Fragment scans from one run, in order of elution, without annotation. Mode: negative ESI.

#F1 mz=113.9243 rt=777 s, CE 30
59.012:1 71.048:1 97.929:21 113.924:100

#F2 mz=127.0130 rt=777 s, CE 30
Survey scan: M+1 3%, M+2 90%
75.993:5 82.028:36 83.049:5 84.044:9 99.924:6 127.013:100

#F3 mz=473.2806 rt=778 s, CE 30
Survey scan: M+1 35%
205.158:1 473.281:100

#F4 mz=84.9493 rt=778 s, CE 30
57.992:1 68.954:4 84.949:100

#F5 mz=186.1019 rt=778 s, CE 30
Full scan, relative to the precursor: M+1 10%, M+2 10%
59.012:3 65.012:3 121.050:24 125.095:62 132.054:4 144.054:5 145.075:3 159.066:7 170.071:7 186.102:100

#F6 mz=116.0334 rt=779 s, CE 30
73.028:14 99.924:100 100.924:9

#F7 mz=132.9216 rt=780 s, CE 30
65.013:5 91.028:2 92.024:4 100.932:6 106.039:2 107.023:1 107.034:9 115.919:100 116.919:15 132.922:9

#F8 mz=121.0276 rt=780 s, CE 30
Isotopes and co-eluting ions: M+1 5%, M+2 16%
65.997:2 67.028:2 79.028:3 93.033:1 94.028:17 95.023:1 108.020:1 121.028:100

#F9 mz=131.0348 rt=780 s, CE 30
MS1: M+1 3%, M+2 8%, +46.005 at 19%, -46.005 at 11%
65.013:29 67.028:6 77.013:3 87.043:21 89.013:25 90.008:9 91.028:11 104.023:3 113.924:18 131.034:100

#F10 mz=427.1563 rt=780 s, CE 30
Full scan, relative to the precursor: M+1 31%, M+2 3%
99.924:90 100.924:7 100.932:17 115.919:100 116.919:6 116.927:42 239.000:4 409.146:5 423.126:5 427.156:33

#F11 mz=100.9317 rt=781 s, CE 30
57.033:1 59.012:1 73.028:1 74.023:1 100.932:100

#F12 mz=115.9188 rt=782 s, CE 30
69.879:1 73.028:1 99.924:18 100.924:2 115.919:100

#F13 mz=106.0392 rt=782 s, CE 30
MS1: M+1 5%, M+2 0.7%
64.018:11 65.013:21 70.049:1 79.028:1 106.039:100

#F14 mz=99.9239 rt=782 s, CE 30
69.293:1 99.924:100

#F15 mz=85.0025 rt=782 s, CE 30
57.992:6 68.035:9 68.954:28 85.003:100

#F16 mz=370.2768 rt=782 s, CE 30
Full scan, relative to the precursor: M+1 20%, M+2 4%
67.994:45 115.919:100 118.140:51 245.153:58

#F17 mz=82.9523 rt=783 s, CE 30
66.957:4 82.952:100

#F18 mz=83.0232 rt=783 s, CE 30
66.957:16 83.023:100

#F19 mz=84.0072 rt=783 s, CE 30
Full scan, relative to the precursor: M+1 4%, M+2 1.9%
57.992:28 68.954:100

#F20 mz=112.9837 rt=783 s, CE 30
57.033:1 68.994:100 69.033:10 71.012:1 85.028:7 97.929:54 112.984:7

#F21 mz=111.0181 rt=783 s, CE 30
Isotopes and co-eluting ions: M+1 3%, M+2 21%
59.012:12 67.017:1 68.012:5 69.016:1 70.028:2 111.018:100

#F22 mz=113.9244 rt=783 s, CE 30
59.012:1 71.012:1 71.048:1 97.929:20 113.924:100

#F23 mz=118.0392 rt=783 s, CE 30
59.012:20 64.018:34 65.013:17 77.013:13 91.028:16 99.924:16 100.924:71 101.922:100 101.928:17 118.039:83

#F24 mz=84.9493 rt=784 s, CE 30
57.992:1 68.954:4 84.949:100

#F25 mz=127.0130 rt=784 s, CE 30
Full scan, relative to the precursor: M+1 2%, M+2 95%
56.963:5 82.028:43 83.012:6 84.043:9 100.914:6 127.013:100

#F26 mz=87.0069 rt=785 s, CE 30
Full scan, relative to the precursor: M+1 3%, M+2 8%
59.012:5 87.007:100

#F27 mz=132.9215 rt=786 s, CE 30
65.013:6 91.028:2 92.024:5 100.932:5 106.039:2 107.023:2 107.034:14 115.919:100 116.919:14 132.922:11

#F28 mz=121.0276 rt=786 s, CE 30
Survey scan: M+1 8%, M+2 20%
66.008:1 66.033:1 67.028:1 79.028:1 92.024:1 93.033:1 94.028:16 95.023:1 108.020:1 121.028:100

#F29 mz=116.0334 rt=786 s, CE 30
73.028:9 99.924:100 100.924:8

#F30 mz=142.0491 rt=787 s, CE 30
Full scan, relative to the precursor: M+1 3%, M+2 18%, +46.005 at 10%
78.917:6 89.013:5 98.938:5 99.043:20 99.924:5 113.924:48 115.028:9 116.023:26 135.018:4 142.049:100

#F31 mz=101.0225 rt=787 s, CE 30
57.033:59 58.028:43 68.923:20 68.927:33 73.028:18 74.023:22 101.023:100

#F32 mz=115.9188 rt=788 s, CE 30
69.877:1 73.028:3 99.924:20 100.924:2 115.919:100

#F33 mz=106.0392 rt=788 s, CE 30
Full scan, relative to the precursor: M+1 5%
64.018:10 65.013:19 70.050:1 106.039:100

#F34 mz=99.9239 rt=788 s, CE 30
57.033:1 58.028:1 99.924:100

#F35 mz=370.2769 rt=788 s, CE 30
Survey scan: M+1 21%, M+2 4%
100.932:14 115.919:100 116.927:2 132.921:1 191.978:1 271.225:4 279.197:1 370.274:3

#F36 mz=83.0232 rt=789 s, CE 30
66.957:12 83.023:100

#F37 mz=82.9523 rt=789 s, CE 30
66.957:4 82.952:100

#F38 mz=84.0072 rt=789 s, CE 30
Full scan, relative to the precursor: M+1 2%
57.992:21 68.954:100

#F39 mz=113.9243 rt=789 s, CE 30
59.012:1 71.012:1 71.048:1 97.929:21 113.924:100

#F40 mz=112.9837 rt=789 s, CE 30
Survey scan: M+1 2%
57.033:2 68.994:100 69.033:7 69.997:2 71.012:1 73.077:1 85.028:10 97.929:83 112.984:6

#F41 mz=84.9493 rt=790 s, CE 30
57.992:1 68.954:4 84.949:100

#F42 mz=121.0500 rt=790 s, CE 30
65.997:11 66.033:12 67.028:13 79.028:18 94.028:94 95.023:9 108.020:6 121.050:100

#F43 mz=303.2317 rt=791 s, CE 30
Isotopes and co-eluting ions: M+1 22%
59.012:7 67.920:2 83.048:1 177.090:1 205.195:3 231.210:1 259.242:11 260.245:2 285.222:1 303.232:100

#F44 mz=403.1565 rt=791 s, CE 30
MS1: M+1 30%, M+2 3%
99.924:100 100.924:6 100.932:13 115.919:51 116.927:60 117.927:4 253.016:7 385.146:7 399.125:5 403.156:51

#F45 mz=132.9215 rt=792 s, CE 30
65.013:2 91.028:1 92.024:2 100.932:6 106.039:1 107.034:5 115.919:100 116.919:14 132.922:10

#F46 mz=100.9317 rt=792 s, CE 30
58.028:1 100.932:100

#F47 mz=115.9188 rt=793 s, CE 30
99.924:20 100.924:1 115.919:100

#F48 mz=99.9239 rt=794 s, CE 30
69.291:2 99.924:100

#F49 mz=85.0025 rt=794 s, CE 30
68.954:46 85.002:100

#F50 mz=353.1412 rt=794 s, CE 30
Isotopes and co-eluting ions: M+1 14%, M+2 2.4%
96.958:8 99.924:45 100.932:6 115.919:24 116.927:87 117.927:7 293.222:4 326.232:5 341.141:6 353.142:100

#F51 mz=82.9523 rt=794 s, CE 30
66.957:4 82.952:100

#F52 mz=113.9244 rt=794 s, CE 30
59.012:1 97.929:21 113.924:100

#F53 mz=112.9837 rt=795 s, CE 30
68.994:51 69.033:2 85.028:5 97.929:100 112.984:2

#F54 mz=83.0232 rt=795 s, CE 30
66.957:46 83.023:100

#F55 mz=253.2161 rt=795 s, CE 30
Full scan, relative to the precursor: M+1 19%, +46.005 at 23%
209.153:1 253.216:100

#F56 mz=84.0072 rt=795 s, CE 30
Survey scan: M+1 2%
52.960:3 57.033:3 57.992:14 64.927:3 68.954:100

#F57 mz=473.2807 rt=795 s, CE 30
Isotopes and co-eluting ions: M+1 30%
205.158:1 473.281:100

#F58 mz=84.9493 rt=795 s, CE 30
68.955:3 84.949:100

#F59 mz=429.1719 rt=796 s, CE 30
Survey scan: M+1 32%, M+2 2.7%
99.924:100 100.924:6 100.932:7 115.919:35 116.927:64 117.927:3 281.047:3 411.160:3 425.141:8 429.172:47

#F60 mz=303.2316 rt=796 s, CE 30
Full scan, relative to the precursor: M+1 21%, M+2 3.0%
59.012:6 79.955:1 92.965:1 102.141:1 118.846:1 120.909:1 205.194:3 259.242:9 260.246:1 303.232:100

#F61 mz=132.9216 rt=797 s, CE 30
65.013:3 91.028:1 92.024:2 99.924:1 100.932:7 106.039:2 107.035:4 115.919:100 116.919:13 132.922:9

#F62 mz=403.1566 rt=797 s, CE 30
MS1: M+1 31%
99.924:100 100.924:7 100.931:12 115.919:61 116.927:68 127.955:4 253.015:5 385.147:7 399.126:6 403.153:62

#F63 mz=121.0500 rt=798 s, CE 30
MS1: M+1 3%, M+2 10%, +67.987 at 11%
65.997:8 66.033:3 67.028:11 79.028:13 92.024:4 94.028:100 95.023:4 108.020:5 121.050:69

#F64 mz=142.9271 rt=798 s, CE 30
60.995:7 65.013:13 71.037:8 78.917:11 99.043:9 100.038:13 100.075:34 102.054:14 113.924:100 116.023:28

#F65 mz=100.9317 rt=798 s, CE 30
57.033:1 58.028:1 67.901:6 100.932:100

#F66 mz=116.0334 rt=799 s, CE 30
73.028:6 99.924:100 100.924:9

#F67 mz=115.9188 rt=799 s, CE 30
73.028:1 99.924:18 100.924:1 115.919:100

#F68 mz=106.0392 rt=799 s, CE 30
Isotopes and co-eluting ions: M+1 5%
64.018:9 65.013:18 70.049:1 106.039:100

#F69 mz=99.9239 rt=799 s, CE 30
57.033:1 69.293:2 99.924:100

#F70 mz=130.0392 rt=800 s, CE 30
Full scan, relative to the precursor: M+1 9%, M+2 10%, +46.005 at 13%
61.986:8 65.013:69 86.059:12 87.043:55 88.017:12 88.039:20 89.013:50 90.008:14 113.924:48 130.039:100

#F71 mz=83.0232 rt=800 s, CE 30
66.957:12 83.023:100

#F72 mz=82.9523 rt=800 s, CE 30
66.957:4 82.952:100

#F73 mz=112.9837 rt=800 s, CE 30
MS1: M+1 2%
68.994:100 69.033:8 72.007:1 85.028:6 97.929:70 112.984:6

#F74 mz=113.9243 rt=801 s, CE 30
59.012:1 71.048:1 97.929:19 113.924:100

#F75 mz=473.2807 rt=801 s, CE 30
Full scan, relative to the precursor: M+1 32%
205.158:1 473.281:100

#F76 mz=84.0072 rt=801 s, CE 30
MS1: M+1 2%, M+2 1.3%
52.959:4 57.992:19 68.954:100 80.019:3

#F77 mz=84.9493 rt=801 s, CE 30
57.992:1 68.954:4 84.949:100

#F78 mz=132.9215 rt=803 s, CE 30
65.013:2 91.028:1 92.024:2 100.932:7 106.040:1 107.034:4 115.919:100 116.919:13 132.922:9

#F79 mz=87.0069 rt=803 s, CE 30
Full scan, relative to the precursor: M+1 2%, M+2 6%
52.186:2 62.201:3 65.264:2 68.303:22 80.160:2 87.007:100

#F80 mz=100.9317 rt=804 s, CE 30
57.033:1 100.932:100

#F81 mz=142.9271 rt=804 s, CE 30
65.013:15 89.013:12 98.937:11 99.043:15 99.924:13 100.038:13 100.075:36 102.054:32 113.925:100 116.024:49

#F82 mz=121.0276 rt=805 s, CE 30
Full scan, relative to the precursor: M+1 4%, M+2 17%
65.997:2 66.033:1 67.028:2 79.028:2 93.033:1 94.028:16 108.020:1 121.028:100

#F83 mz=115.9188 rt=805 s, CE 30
73.028:1 99.924:19 100.924:2 115.919:100

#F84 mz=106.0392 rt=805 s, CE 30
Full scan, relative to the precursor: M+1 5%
64.017:11 65.013:22 70.049:1 106.039:100

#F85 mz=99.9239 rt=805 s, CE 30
96.838:4 99.924:100

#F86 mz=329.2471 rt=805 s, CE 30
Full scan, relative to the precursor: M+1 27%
59.012:17 83.048:1 106.039:1 177.162:1 198.878:1 231.210:7 285.258:29 286.261:6 329.247:100

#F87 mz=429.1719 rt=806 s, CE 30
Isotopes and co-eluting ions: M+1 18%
99.924:93 100.924:4 100.932:23 115.919:100 116.927:45 220.988:2 239.000:3 411.160:8 425.140:6 429.171:52

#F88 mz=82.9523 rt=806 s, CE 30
66.957:4 82.952:100

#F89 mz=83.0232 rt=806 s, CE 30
66.957:16 83.023:100

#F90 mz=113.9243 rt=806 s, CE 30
59.012:1 71.048:1 97.929:21 113.924:100

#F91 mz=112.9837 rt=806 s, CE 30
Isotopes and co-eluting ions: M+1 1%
68.994:100 69.033:2 85.028:4 97.929:45 112.984:5

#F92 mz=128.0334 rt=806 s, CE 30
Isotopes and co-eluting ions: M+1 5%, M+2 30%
81.991:1 82.028:3 85.028:18 101.022:5 128.033:100

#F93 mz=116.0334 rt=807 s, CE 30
73.028:6 99.924:100 100.924:10

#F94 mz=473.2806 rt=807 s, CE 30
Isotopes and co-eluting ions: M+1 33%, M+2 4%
205.159:1 473.281:100

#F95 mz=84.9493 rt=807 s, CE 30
57.992:1 68.954:4 84.949:100

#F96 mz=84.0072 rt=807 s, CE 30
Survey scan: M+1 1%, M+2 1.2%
57.992:32 67.990:5 68.954:100

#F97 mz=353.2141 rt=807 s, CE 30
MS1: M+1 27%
96.958:4 197.027:1 198.034:1 353.215:100

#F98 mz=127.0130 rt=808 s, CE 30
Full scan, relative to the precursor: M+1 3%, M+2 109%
58.028:4 71.035:6 82.028:24 84.043:11 85.028:5 127.013:100

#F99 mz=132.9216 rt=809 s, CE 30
65.013:13 91.028:5 92.024:29 106.039:9 107.034:100 115.919:97 116.919:12 132.922:5

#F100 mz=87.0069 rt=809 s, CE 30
59.012:2 67.776:6 67.779:21 87.007:100

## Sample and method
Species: Homo sapiens
Preparation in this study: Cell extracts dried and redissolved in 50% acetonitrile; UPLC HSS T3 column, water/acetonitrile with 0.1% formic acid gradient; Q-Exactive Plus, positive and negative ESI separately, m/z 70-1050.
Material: colorectal cancer cells
Treatment: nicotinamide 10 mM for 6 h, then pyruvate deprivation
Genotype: wild type (negative control shRNA)
Method: negative mode, HSS T3 reversed phase
Strain: RKO
Time: 72 h pyruvate deprivation
Dataset: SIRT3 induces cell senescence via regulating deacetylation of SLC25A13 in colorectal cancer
